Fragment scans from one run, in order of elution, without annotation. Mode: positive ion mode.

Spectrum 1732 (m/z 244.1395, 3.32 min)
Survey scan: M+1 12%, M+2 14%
mz:101.0087 ab:8
mz:119.0191 ab:100
mz:137.0295 ab:66
mz:142.0349 ab:55
mz:160.0454 ab:28
mz:161.0398 ab:10
mz:161.0658 ab:79
mz:179.0514 ab:5
mz:179.0764 ab:67
mz:184.0819 ab:6

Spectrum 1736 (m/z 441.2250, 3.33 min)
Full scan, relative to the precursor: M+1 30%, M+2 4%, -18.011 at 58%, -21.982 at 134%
mz:55.0103 ab:63
mz:84.9913 ab:65
mz:145.8722 ab:75
mz:211.9698 ab:81
mz:233.0435 ab:70
mz:441.2213 ab:100

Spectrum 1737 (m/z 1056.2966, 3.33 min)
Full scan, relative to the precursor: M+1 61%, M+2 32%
mz:110.9113 ab:62
mz:153.0096 ab:64
mz:171.8900 ab:69
mz:225.0451 ab:87
mz:232.2711 ab:93
mz:240.0640 ab:76
mz:569.8632 ab:95
mz:761.3468 ab:100

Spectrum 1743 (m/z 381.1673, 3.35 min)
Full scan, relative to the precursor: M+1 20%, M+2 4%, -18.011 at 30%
mz:96.0109 ab:73
mz:107.0304 ab:72
mz:200.0803 ab:79
mz:381.1638 ab:100

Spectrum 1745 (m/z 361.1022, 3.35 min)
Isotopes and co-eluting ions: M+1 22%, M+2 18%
mz:53.9836 ab:15
mz:85.0456 ab:16
mz:115.1312 ab:18
mz:142.0057 ab:19
mz:258.9999 ab:27
mz:277.0093 ab:100
mz:295.9788 ab:26

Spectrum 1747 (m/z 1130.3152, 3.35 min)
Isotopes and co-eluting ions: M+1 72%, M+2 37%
mz:85.5064 ab:91
mz:105.9260 ab:91
mz:141.3821 ab:92
mz:180.8565 ab:87
mz:425.2000 ab:100

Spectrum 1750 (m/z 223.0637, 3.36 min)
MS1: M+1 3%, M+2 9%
mz:96.9788 ab:10
mz:184.1123 ab:10
mz:204.0453 ab:11
mz:223.0635 ab:100

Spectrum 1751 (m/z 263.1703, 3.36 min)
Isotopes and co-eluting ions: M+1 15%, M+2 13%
mz:101.0091 ab:8
mz:119.0191 ab:91
mz:137.0296 ab:60
mz:161.0401 ab:34
mz:161.0658 ab:100
mz:179.0520 ab:18
mz:179.0762 ab:78
mz:203.1131 ab:5

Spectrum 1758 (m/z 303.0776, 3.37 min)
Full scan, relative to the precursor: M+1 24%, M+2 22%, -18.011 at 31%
mz:61.8957 ab:94
mz:73.9971 ab:81
mz:86.9660 ab:91
mz:90.9311 ab:98
mz:281.0458 ab:100

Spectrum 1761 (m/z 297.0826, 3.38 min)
mz:52.0642 ab:8
mz:91.0579 ab:24
mz:136.1285 ab:9
mz:185.8960 ab:10
mz:225.0427 ab:16
mz:256.2631 ab:50
mz:266.9987 ab:17
mz:281.0508 ab:17
mz:283.0307 ab:100

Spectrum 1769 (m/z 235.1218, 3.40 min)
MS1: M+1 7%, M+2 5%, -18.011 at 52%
mz:50.9839 ab:90
mz:54.1198 ab:94
mz:56.3659 ab:81
mz:60.7611 ab:77
mz:93.4380 ab:93
mz:232.7850 ab:100

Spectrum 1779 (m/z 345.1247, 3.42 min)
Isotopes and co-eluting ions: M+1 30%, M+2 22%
mz:213.2377 ab:8
mz:258.7751 ab:8
mz:261.0300 ab:100
mz:285.2980 ab:9
mz:338.9686 ab:7

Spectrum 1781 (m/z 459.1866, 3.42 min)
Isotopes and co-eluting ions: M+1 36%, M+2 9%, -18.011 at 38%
mz:99.1019 ab:68
mz:108.1065 ab:84
mz:151.1497 ab:87
mz:157.9932 ab:82
mz:376.9438 ab:100
mz:399.1609 ab:85

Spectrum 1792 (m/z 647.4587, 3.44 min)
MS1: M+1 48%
mz:53.7962 ab:35
mz:54.8133 ab:34
mz:58.6934 ab:30
mz:60.5033 ab:33
mz:71.2599 ab:33
mz:89.9790 ab:38
mz:128.3116 ab:41
mz:132.7200 ab:38
mz:259.5753 ab:41
mz:280.5339 ab:50
mz:647.4620 ab:100

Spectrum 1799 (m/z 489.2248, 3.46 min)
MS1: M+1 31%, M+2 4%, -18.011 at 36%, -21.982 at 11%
mz:72.0734 ab:57
mz:74.8759 ab:50
mz:86.9751 ab:56
mz:240.1258 ab:69
mz:327.6836 ab:67
mz:337.1369 ab:66
mz:489.2195 ab:100

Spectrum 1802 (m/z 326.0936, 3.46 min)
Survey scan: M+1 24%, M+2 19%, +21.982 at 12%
mz:150.0727 ab:30
mz:261.0312 ab:100
mz:285.2974 ab:29
mz:286.2688 ab:27

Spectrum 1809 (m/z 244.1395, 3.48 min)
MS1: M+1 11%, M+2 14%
mz:101.0090 ab:10
mz:119.0191 ab:100
mz:137.0294 ab:62
mz:142.0349 ab:58
mz:160.0454 ab:29
mz:161.0401 ab:13
mz:161.0657 ab:80
mz:179.0519 ab:5
mz:179.0763 ab:67
mz:184.0822 ab:5

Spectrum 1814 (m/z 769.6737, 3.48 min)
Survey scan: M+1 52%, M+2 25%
mz:93.0314 ab:74
mz:202.8389 ab:90
mz:252.9687 ab:78
mz:319.2735 ab:85
mz:340.9782 ab:83
mz:467.1457 ab:100
mz:622.0047 ab:86
mz:694.0492 ab:93
mz:747.8339 ab:94

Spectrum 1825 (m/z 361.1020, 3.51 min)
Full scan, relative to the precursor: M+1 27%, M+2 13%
mz:61.0846 ab:29
mz:97.9730 ab:29
mz:142.0421 ab:36
mz:258.9971 ab:77
mz:277.0083 ab:100
mz:322.2723 ab:35

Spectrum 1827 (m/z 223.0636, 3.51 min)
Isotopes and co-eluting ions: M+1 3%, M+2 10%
mz:102.1385 ab:16
mz:151.9280 ab:17
mz:153.1989 ab:14
mz:223.0643 ab:100

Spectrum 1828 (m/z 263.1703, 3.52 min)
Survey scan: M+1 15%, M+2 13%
mz:101.0091 ab:9
mz:119.0191 ab:100
mz:137.0295 ab:60
mz:160.0456 ab:5
mz:161.0398 ab:36
mz:161.0658 ab:97
mz:179.0515 ab:29
mz:179.0760 ab:85

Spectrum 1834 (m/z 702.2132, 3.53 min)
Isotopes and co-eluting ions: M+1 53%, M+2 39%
mz:91.0583 ab:58
mz:260.8605 ab:54
mz:310.8312 ab:51
mz:355.0681 ab:100
mz:618.6828 ab:73
mz:618.7789 ab:56

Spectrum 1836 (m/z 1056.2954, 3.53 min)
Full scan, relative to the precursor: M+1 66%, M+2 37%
mz:125.9638 ab:72
mz:416.2226 ab:90
mz:521.0614 ab:80
mz:747.4478 ab:94
mz:825.4745 ab:100
mz:871.4880 ab:91

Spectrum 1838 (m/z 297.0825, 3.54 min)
mz:91.0577 ab:11
mz:225.0441 ab:11
mz:236.8666 ab:10
mz:256.2628 ab:52
mz:267.0001 ab:28
mz:281.0515 ab:26
mz:283.0298 ab:100
mz:289.1998 ab:9

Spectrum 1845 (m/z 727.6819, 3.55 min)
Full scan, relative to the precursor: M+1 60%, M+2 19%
mz:81.0311 ab:47
mz:154.9702 ab:49
mz:171.0140 ab:100
mz:188.0731 ab:47
mz:191.9883 ab:50
mz:696.5268 ab:60

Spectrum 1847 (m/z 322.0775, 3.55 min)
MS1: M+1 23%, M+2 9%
mz:50.5925 ab:37
mz:53.1070 ab:35
mz:56.8246 ab:36
mz:79.3671 ab:40
mz:126.8654 ab:43
mz:149.2148 ab:52
mz:244.6848 ab:45
mz:299.0609 ab:100

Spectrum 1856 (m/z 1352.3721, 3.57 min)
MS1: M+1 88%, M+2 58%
mz:239.0960 ab:96
mz:249.0904 ab:88
mz:257.1919 ab:79
mz:327.7257 ab:94
mz:597.4078 ab:100
mz:632.4756 ab:97
mz:680.6877 ab:97

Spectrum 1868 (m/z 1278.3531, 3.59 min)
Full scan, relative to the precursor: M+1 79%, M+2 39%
mz:144.1139 ab:95
mz:162.0134 ab:74
mz:474.7697 ab:84
mz:575.8495 ab:92
mz:964.6601 ab:100

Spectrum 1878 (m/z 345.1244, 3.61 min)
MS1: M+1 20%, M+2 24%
mz:60.9936 ab:16
mz:83.8955 ab:15
mz:179.9052 ab:17
mz:261.0291 ab:100
mz:285.2971 ab:31

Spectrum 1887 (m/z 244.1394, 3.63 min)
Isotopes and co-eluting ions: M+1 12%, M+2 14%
mz:67.0450 ab:4
mz:101.0092 ab:11
mz:119.0192 ab:100
mz:124.0250 ab:5
mz:137.0296 ab:65
mz:142.0349 ab:63
mz:160.0453 ab:31
mz:161.0409 ab:16
mz:161.0658 ab:84
mz:179.0517 ab:9
mz:179.0761 ab:74
mz:203.1123 ab:5
mz:226.9211 ab:5

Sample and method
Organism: Homo sapiens
Acquired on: Thermo Scientific Q Exactive Orbitrap
Treatment: intracerebroventricular transplantation of allogeneic neural stem cells
Clinical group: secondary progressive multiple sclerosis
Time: 1 month after transplantation
Material: cerebrospinal fluid
Method: lipidomics positive mode
This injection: time group: FU1
Study: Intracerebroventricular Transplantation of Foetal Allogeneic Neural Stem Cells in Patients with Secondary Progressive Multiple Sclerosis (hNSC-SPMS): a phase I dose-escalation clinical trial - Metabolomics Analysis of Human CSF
